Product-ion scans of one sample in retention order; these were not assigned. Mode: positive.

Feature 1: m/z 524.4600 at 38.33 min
283.105:21 352.671:44 396.663:22 444.116:23 452.733:794 453.953:22 462.923:21 471.885:26 479.289:32 481.136:28 482.195:27 496.094:21 497.241:299 498.365:25 505.276:23 506.192:28 507.202:31 510.152:52 515.690:999 516.551:40

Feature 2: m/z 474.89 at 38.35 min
145.961:130 165.087:845 177.063:526 191.078:168 199.135:574 209.084:657 220.980:999 235.083:306 243.100:436 245.746:959 253.145:131 259.072:145 265.262:948 271.157:210 279.285:149 290.283:189 303.112:130 309.204:254 341.303:225 353.158:321 356.234:167 359.178:166 375.255:145 385.135:299 429.130:173 430.730:604 452.775:689 466.228:272

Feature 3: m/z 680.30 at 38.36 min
221.049:97 309.167:97 394.806:99 452.927:123 487.056:83 566.843:121 575.070:87 586.271:88 591.223:91 617.517:260 618.959:221 619.787:118 623.140:240 624.268:149 625.039:153 626.950:468 627.957:84 633.283:90 636.188:117 637.065:93 642.030:81 644.188:173 647.231:111 648.921:151 652.171:81 661.209:999 662.277:830 663.254:592

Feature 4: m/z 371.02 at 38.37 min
132.983:690 176.997:732 186.851:75 195.033:248 221.083:253 248.742:68 264.900:90 268.887:146 283.194:189 287.174:35 287.823:67 294.931:135 300.091:57 311.075:324 313.240:157 316.157:51 325.296:53 327.170:430 328.170:79 329.060:999 330.073:72 330.940:62 352.195:250 352.990:192 354.415:68

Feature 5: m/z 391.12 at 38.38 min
112.998:66 148.883:999 166.887:270 279.073:379 372.009:150

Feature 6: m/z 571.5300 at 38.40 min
177.037:68 221.127:78 243.091:55 265.117:48 309.110:38 334.241:35 341.162:68 342.092:30 356.349:61 378.262:39 385.112:94 386.125:29 399.784:94 414.873:38 428.070:145 428.703:65 436.870:938 437.883:47 443.703:60 509.573:33 518.921:135 520.277:47 541.030:114 547.245:54 553.584:37 554.419:235 562.757:999 563.431:74

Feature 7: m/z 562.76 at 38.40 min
154.914:76 176.990:125 198.995:34 221.132:216 243.035:103 265.132:115 287.327:44 309.215:69 341.207:163 341.886:24 353.128:38 372.217:29 375.322:25 385.177:264 392.766:115 397.147:61 414.849:91 422.009:33 428.204:800 436.745:999 447.477:38 496.937:40 503.218:38 518.784:167 520.431:36 532.380:44 540.912:136 547.376:100

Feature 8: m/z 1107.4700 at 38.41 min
297.314:197 353.262:135 397.393:148 429.133:121 436.085:150 441.219:366 485.341:200 513.171:174 517.237:104 528.029:175 528.832:241 535.066:126 573.400:126 617.243:175 661.188:215 667.491:208 767.135:496 811.037:446 843.478:328 855.644:299 887.725:175 931.901:171 1019.439:791 1062.631:260 1063.517:434 1068.280:297 1089.599:999 1090.421:131

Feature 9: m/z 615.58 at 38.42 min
177.105:78 221.109:172 243.266:57 252.158:56 265.110:97 333.731:82 341.190:108 356.249:71 357.114:79 358.061:49 359.060:55 378.275:63 385.155:119 400.245:49 427.781:55 449.857:55 458.921:47 472.031:160 472.796:90 480.869:999 508.259:45 561.039:62 562.875:178 584.967:254 591.395:53 597.348:73 598.443:155 606.791:607

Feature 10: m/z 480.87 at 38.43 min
177.014:119 199.100:30 221.051:152 229.795:146 243.032:212 265.102:197 273.143:29 273.805:101 283.192:35 287.078:53 295.754:35 353.045:56 427.958:170 436.919:49 438.534:23 450.368:110 458.839:136 472.160:999 472.849:220

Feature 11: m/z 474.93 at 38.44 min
133.124:355 165.052:759 173.162:181 176.997:396 177.817:140 199.149:573 209.115:879 219.113:148 221.069:602 221.984:308 227.073:139 235.167:248 243.221:999 245.861:847 265.080:340 266.115:301 271.183:337 272.881:376 286.827:270 309.061:289 340.742:168 352.980:167 359.291:245 385.209:400 397.201:156 429.164:564 430.793:873 452.789:680

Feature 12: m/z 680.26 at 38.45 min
221.162:68 264.749:145 485.073:183 486.209:131 487.072:249 566.575:143 574.415:77 584.286:82 595.121:88 609.744:67 616.470:81 619.124:158 620.504:70 623.365:214 624.651:78 627.025:999 635.209:114 637.272:85 638.537:66 644.118:134 647.225:84 648.127:75 653.697:97 657.909:68 661.270:737 662.419:263 663.402:303 670.391:297

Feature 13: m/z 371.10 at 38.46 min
115.057:23 130.926:29 133.059:398 177.058:519 178.092:29 194.928:91 221.025:238 239.220:29 268.872:65 279.052:27 283.155:401 287.029:77 287.987:28 294.954:79 309.153:63 311.059:213 327.029:199 328.932:999 334.901:23 342.315:78 352.131:112 353.051:188

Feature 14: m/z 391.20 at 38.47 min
112.938:73 148.927:999 166.912:260 278.963:398 372.053:117

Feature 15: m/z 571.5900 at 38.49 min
177.063:40 199.105:26 221.050:68 243.133:51 265.221:42 295.708:86 333.740:80 339.798:31 341.212:55 355.860:163 377.828:183 385.129:99 386.252:25 399.709:130 428.159:153 428.935:54 436.894:775 437.904:42 443.769:39 519.030:74 540.771:58 541.427:31 547.319:34 553.491:28 554.183:102 554.950:87 562.806:999 564.324:28

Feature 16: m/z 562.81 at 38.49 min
177.109:167 199.098:231 221.114:333 243.108:235 265.192:207 287.080:33 297.350:44 309.062:33 341.215:127 353.117:91 355.856:201 384.154:55 385.214:251 392.768:59 397.216:37 428.114:727 428.719:100 436.703:999 437.414:83 447.326:67 476.419:48 485.040:46 488.364:34 503.069:39 516.502:71 518.690:94 540.784:92 547.283:59

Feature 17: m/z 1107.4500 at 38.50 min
341.108:367 385.052:408 397.096:482 472.671:191 513.380:676 515.080:306 516.920:197 528.897:598 572.721:654 575.199:250 596.496:236 616.979:356 649.301:338 767.397:230 793.234:416 823.496:289 855.186:271 887.298:380 931.359:473 1000.706:322 1001.423:237 1063.628:997 1077.507:418 1080.094:713 1086.872:528 1087.999:999 1088.654:283 1089.327:597

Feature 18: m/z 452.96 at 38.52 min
132.981:410 155.026:98 165.101:901 166.137:73 173.101:84 177.120:733 194.986:148 199.107:279 209.074:637 220.959:999 223.209:165 235.207:73 243.148:471 264.953:367 271.116:175 281.881:76 286.977:157 287.719:67 297.775:92 308.926:211 341.055:180 353.045:215 384.963:164 408.751:312 421.477:94 429.108:412 431.056:318 444.255:475

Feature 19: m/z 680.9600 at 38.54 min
486.867:138 626.913:807 644.743:128 661.698:26 663.306:999

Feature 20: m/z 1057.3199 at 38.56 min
317.348:314 335.016:509 353.139:320 355.209:442 367.031:406 423.215:692 469.348:321 485.277:736 529.246:412 555.278:309 573.449:313 617.346:908 642.949:520 660.934:294 719.254:354 723.237:555 749.259:510 793.437:374 955.560:337 975.956:380 993.448:658 1013.527:469 1014.688:380 1037.485:363 1038.293:319 1039.096:388 1041.509:999 1049.916:425

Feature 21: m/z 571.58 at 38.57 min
177.051:41 199.158:51 221.145:95 243.280:50 251.718:142 265.002:45 309.067:42 333.753:72 339.730:39 341.166:57 355.846:168 377.800:203 385.101:91 386.297:27 399.753:110 428.307:219 436.871:842 437.835:24 443.532:25 509.549:25 518.720:101 519.388:56 540.758:58 541.430:36 547.240:39 553.446:31 554.481:168 562.831:999

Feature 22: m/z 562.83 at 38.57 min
177.034:265 195.139:97 199.145:221 221.019:317 243.041:276 264.978:187 273.737:229 281.165:77 286.971:137 309.036:153 333.660:160 341.223:72 353.133:134 355.685:118 377.714:69 385.303:141 392.670:86 399.683:98 428.209:970 436.696:999 437.323:62 459.147:62 472.972:61 491.028:76 503.289:75 518.847:136 540.804:247 547.383:174

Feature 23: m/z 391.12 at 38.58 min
113.002:78 148.920:999 166.986:279 278.963:414 371.941:149 373.105:22

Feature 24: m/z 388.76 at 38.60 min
194.995:108 329.208:34 371.009:999 372.168:126

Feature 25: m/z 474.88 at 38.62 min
132.971:154 155.039:186 165.107:999 166.150:149 175.082:159 177.027:444 199.036:511 209.040:784 220.975:871 243.034:230 265.104:488 268.156:176 271.124:317 279.055:153 297.164:207 299.180:258 308.923:166 353.267:131 355.731:182 385.226:256 397.092:166 421.755:134 429.188:234 430.709:293 431.465:198 441.164:144 452.706:498 466.191:212

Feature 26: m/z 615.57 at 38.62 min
177.003:64 199.189:36 221.073:152 243.132:84 265.096:93 309.075:64 341.202:125 353.159:43 355.806:297 357.057:88 358.141:49 359.077:34 377.878:222 385.075:165 421.651:120 427.831:46 465.393:46 472.365:176 480.897:999 560.922:51 562.937:168 564.312:47 585.049:183 591.254:63 596.955:47 597.802:36 598.403:175 606.902:556

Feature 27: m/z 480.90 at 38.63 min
132.984:24 177.161:139 198.978:47 221.048:439 222.128:20 243.130:100 264.722:84 282.908:22 286.994:75 309.074:51 331.153:108 353.196:75 353.960:31 368.314:27 397.184:21 414.875:22 419.282:40 428.328:160 436.812:132 450.000:56 450.703:35 458.949:213 472.210:999 472.831:276

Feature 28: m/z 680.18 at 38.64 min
352.258:62 423.095:80 439.374:58 485.161:86 486.523:194 491.378:148 566.187:98 592.825:71 616.150:102 618.227:71 619.202:152 621.163:100 622.658:57 623.405:145 625.027:90 626.984:999 635.283:93 635.924:52 636.536:133 642.714:53 643.694:53 644.653:128 649.337:54 660.238:52 661.280:540 662.458:383 663.398:371 670.446:100

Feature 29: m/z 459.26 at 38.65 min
130.850:22 133.076:697 175.077:85 177.095:999 179.079:41 218.993:50 221.094:480 223.181:56 239.162:87 265.141:368 267.014:44 283.225:138 309.195:238 327.218:168 353.137:317 371.172:660 397.161:89 403.162:40 415.293:740 441.180:183

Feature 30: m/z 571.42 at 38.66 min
177.061:70 199.091:40 220.993:115 243.086:81 265.115:53 273.727:154 295.680:111 309.311:43 333.875:113 341.170:89 353.224:29 355.805:175 377.801:226 385.120:116 386.216:22 414.872:25 420.317:27 428.268:302 436.852:999 443.718:38 465.442:31 518.979:144 540.891:137 547.295:53 553.657:101 554.453:185 562.820:843 563.922:30

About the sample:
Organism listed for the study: Uncultured marine microbial community
Mass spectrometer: LTQ
Run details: setting: water column depth 140 m; extract: intact polar lipids; material: marine particulate organic matter; method: positive ionization, LTQ
Title: Intact Polar Lipids from Marine Particulate Org Surface
Accession: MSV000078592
